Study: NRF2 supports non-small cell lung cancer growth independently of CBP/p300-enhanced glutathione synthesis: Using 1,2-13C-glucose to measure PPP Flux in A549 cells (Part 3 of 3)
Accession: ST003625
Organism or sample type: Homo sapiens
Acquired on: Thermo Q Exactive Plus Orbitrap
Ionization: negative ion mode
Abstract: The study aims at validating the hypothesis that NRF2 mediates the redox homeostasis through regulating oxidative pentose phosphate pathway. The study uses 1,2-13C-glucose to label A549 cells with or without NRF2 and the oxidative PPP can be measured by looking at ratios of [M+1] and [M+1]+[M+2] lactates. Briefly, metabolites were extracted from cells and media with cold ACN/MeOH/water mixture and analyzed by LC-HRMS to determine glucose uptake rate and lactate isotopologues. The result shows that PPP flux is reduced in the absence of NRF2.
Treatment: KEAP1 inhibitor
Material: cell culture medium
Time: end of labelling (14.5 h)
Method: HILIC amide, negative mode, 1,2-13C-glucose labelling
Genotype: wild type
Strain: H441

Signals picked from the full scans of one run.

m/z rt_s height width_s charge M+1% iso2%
93.008 85 1.2e5 1 - - -
106.075 85 1.1e5 3 - - -
249.100 86 2.6e5 4 - - -
80.024 86 9.8e4 3 - - -
104.024 87 2.0e5 1 - - -
67.029 87 1.1e5 3 - - -
248.846 87 2.8e5 3 - - -
109.039 87 1.3e6 1 - - -
90.008 87 3.0e5 3 - - -
66.008 87 2.8e5 2 - - -
93.019 87 1.1e5 1 - - -
132.056 88 1.1e6 3 - - -
120.055 88 7.8e5 6 - - -
130.040 88 7.6e5 3 - - -
172.062 88 2.8e5 4 - - -
213.089 88 2.2e5 4 - - -
237.089 88 1.4e5 3 - - -
174.078 88 1.0e5 6 - - -
239.105 88 1.0e5 1 - - -
100.003 88 1.3e5 19 - - -
119.034 89 9.8e5 4 - - -
249.100 89 2.9e5 3 - - -
72.992 89 1.9e5 11 - - -
119.034 90 8.5e5 2 - - -
119.016 90 6.4e5 17 - - -
121.028 90 3.6e5 2 - - -
168.998 90 1.8e5 8 - - -
107.035 90 1.0e6 3 - - -
66.008 90 1.3e5 2 - - -
117.927 91 5.9e5 25 - - -
248.846 91 2.8e5 3 - - -
119.034 92 8.0e5 2 - - -
249.099 92 2.8e5 5 - - -
107.035 93 1.5e6 3 - - -
132.056 93 1.1e6 2 - - -
133.051 93 7.3e5 2 1 6 -
157.051 93 5.3e5 2 - - -
68.013 93 3.3e5 3 - - -
138.066 93 3.0e5 3 - - -
104.024 93 1.8e5 3 - - -
184.062 93 1.6e5 2 - - -
178.061 93 1.4e5 2 - - -
237.089 93 9.7e4 1 - - -
248.849 94 2.0e5 2 - - -
119.034 94 8.0e5 1 - - -
90.008 94 4.2e5 1 - - -
117.020 94 2.1e5 1 - - -
93.008 94 1.4e5 2 - - -
146.035 94 1.0e5 1 - - -
109.039 95 1.4e6 2 - - -
135.970 95 5.2e5 26 - - -
155.070 96 1.6e5 11 - - -
119.034 96 9.0e5 2 - - -
248.846 96 2.7e5 3 - - -
75.007 97 1.4e5 8 - - -
169.876 97 1.1e5 19 - - -
111.019 97 1.1e5 7 - - -
107.035 98 1.5e6 3 - - -
134.035 98 3.1e5 4 - - -
104.024 98 2.5e5 1 - - -
110.043 98 1.3e5 6 - - -
162.077 98 1.0e5 3 - - -
209.045 99 1.4e5 6 - - -
173.082 99 3.6e5 3 - - -
108.055 99 2.5e5 7 - - -
189.077 99 2.3e5 5 - - -
161.082 99 2.1e5 8 - - -
185.082 99 2.0e5 4 - - -
184.062 99 1.8e5 4 - - -
156.056 99 1.5e5 2 - - -
237.089 99 1.4e5 3 - - -
187.062 99 1.3e5 6 - - -
155.035 99 1.3e5 3 - - -
239.105 99 1.3e5 4 - - -
119.060 99 1.3e5 4 - - -
196.062 99 1.2e5 4 - - -
188.093 99 1.2e5 2 - - -
143.035 99 1.1e5 4 - - -
227.105 99 1.1e5 1 - - -
201.077 99 1.1e5 1 - - -
108.038 99 1.1e5 1 - - -
117.045 99 9.6e4 1 - - -
132.056 99 1.5e6 2 1 7 5
130.040 99 1.1e6 3 1 8 -
133.051 99 1.1e6 2 1 7 12
120.055 99 1.1e6 4 1 6 -
131.035 99 8.8e5 3 - - -
118.040 99 8.7e5 4 - - -
92.024 99 8.6e5 3 - - -
157.051 99 8.5e5 3 1 9 -
171.067 99 8.3e5 3 1 9 -
163.062 99 7.7e5 4 - - -
159.067 99 7.5e5 3 - - -
123.055 99 7.3e5 6 - - -
186.078 99 7.3e5 3 1 11 -
105.045 99 7.2e5 3 - - -
121.051 99 6.6e5 6 - - -
147.066 99 5.9e5 3 - - -
136.050 99 5.5e5 7 - - -
148.051 99 5.4e5 4 1 10 -
110.035 99 5.1e5 4 - - -
150.066 99 5.0e5 3 - - -
138.066 99 4.2e5 5 - - -
122.035 99 4.1e5 6 - - -
144.056 99 3.7e5 5 - - -
96.055 99 3.6e5 4 - - -
198.078 99 3.4e5 3 1 13 -
172.062 99 3.3e5 3 - - -
146.071 99 3.0e5 4 - - -
213.089 99 3.0e5 1 - - -
175.062 99 2.7e5 5 - - -
177.077 99 2.6e5 6 - - -
149.046 99 2.5e5 7 - - -
107.024 99 2.5e5 5 - - -
106.075 99 2.4e5 3 - - -
90.008 99 2.3e5 5 - - -
200.093 99 2.3e5 4 - - -
225.089 99 2.3e5 3 - - -
162.066 99 2.2e5 4 - - -
205.072 99 2.1e5 5 - - -
210.078 99 2.0e5 3 - - -
190.073 99 2.0e5 3 - - -
142.040 99 2.0e5 3 - - -
121.040 99 2.0e5 4 - - -
183.067 99 1.8e5 4 - - -
165.077 99 1.7e5 1 - - -
212.094 99 1.7e5 2 - - -
202.073 99 1.6e5 4 - - -
158.071 99 1.6e5 1 - - -
158.046 99 1.4e5 3 - - -
216.088 99 1.4e5 3 - - -
160.062 99 1.3e5 7 - - -
164.082 99 1.3e5 3 - - -
160.051 99 1.3e5 4 - - -
161.046 99 1.3e5 4 - - -
174.078 99 1.2e5 6 - - -
188.057 99 1.2e5 1 - - -
164.046 99 1.2e5 5 - - -
139.050 99 1.2e5 3 - - -
81.044 99 1.1e5 9 - - -
243.100 99 1.1e5 2 - - -
204.088 99 1.0e5 2 - - -
252.100 99 1.0e5 4 - - -
65.997 99 9.9e4 3 - - -
211.073 99 9.5e4 4 - - -
248.849 100 2.4e5 3 - - -
122.974 100 1.1e5 29 - - -
89.014 101 3.0e5 2 - - -
249.099 101 2.8e5 2 - - -
172.021 101 1.1e5 6 - - -
107.035 102 1.4e6 3 - - -
92.024 102 6.0e5 2 - - -
66.008 102 3.1e5 2 - - -
117.020 102 1.8e5 2 - - -
279.160 102 1.1e5 6 - - -
119.034 102 8.7e5 2 - - -
60.019 102 1.3e5 2 - - -
87.007 102 5.5e5 8 - - -
248.847 103 2.8e5 7 - - -
215.023 103 2.3e5 16 - - -
101.023 103 3.1e5 6 - - -
192.066 104 3.5e5 8 - - -
132.037 104 2.2e5 15 - - -
88.011 104 2.0e5 16 - - -
89.014 104 2.8e5 2 - - -
150.048 105 1.5e5 16 - - -
71.013 105 1.1e5 21 - - -
119.034 105 8.0e5 4 - - -
179.046 105 2.1e5 16 - - -
94.979 106 6.1e5 6 - - -
132.056 106 9.6e5 3 - - -
114.026 106 4.8e5 16 - - -
136.050 106 3.8e5 3 - - -
97.039 106 3.5e5 3 - - -
138.066 106 3.4e5 3 - - -
104.024 106 2.9e5 1 - - -
122.035 106 2.8e5 3 - - -
66.008 106 2.5e5 2 - - -
90.008 106 2.2e5 2 - - -
67.029 106 1.4e5 2 - - -
117.020 106 1.4e5 2 - - -
80.024 106 1.3e5 1 - - -
257.054 107 1.2e5 9 - - -
90.008 108 4.0e5 2 - - -
93.008 108 1.1e5 2 - - -
249.100 108 2.6e5 7 - - -
89.014 108 1.0e5 3 - - -
130.040 108 1.4e6 1 1 6 -
107.043 108 1.2e6 2 - - -
131.035 108 1.0e6 2 - - -
120.055 108 1.0e6 2 - - -
133.051 108 9.4e5 2 1 6 13
118.040 108 8.6e5 3 1 6 -
157.051 108 7.9e5 2 1 8 -
171.067 108 7.7e5 2 1 10 -
159.067 108 7.2e5 2 - - -
186.078 108 7.1e5 2 1 7 -
105.045 108 7.0e5 2 - - -
147.066 108 6.0e5 2 - - -
148.051 108 5.1e5 2 - - -
